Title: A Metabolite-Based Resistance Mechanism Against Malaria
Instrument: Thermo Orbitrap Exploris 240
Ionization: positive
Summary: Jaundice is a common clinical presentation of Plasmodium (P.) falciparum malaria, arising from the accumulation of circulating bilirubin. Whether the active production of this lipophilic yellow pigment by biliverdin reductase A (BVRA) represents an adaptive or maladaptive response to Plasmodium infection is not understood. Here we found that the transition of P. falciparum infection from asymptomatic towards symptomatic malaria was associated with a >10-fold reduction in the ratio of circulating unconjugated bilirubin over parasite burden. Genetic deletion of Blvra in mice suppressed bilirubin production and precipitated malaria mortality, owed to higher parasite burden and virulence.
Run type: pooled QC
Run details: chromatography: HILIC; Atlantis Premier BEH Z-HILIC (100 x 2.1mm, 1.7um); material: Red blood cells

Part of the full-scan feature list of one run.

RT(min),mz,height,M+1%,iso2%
16.47,840.0535,2.9e5,-,-
16.47,846.1631,2.8e5,-,-
16.47,794.1563,2.8e5,-,-
16.47,813.2151,2.5e5,-,-
16.47,803.6784,2.3e5,-,-
16.47,840.7776,2.2e5,-,-
16.47,850.0569,2.2e5,92,-
16.47,896.8791,2.1e5,-,-
16.47,794.2608,2.1e5,-,-
16.47,892.8198,1.9e5,-,-
16.47,801.1019,1.6e5,-,-
16.47,888.4691,1.5e5,-,-
16.49,850.5025,3.8e5,-,-
16.49,839.3307,3.3e5,-,-
16.49,802.2080,3.0e5,48,-
16.49,756.3498,2.9e5,-,-
16.49,756.5009,2.7e5,-,-
16.49,888.7644,2.4e5,-,-
16.49,723.0965,2.4e5,-,-
16.49,794.4722,2.3e5,-,-
16.49,836.3311,2.3e5,-,-
16.49,760.0981,2.2e5,-,-
16.49,88.5562,2.1e5,-,-
16.49,793.9465,2.1e5,-,-
16.49,759.1486,2.0e5,-,-
16.49,722.3338,2.0e5,-,-
16.49,845.8845,2.0e5,-,-
16.49,845.6050,1.5e5,-,-
16.49,839.2199,1.5e5,-,-
16.50,887.3490,5.6e5,70,-
16.50,796.5249,4.0e5,-,-
16.50,843.3314,3.8e5,-,-
16.50,794.9989,3.6e5,-,-
16.50,858.5048,3.0e5,-,-
16.50,723.1918,3.0e5,-,-
16.50,779.6999,2.7e5,-,-
16.50,887.4071,2.6e5,-,-
16.50,837.2197,2.5e5,-,-
16.50,838.3859,2.5e5,-,-
16.50,849.2733,1.9e5,-,-
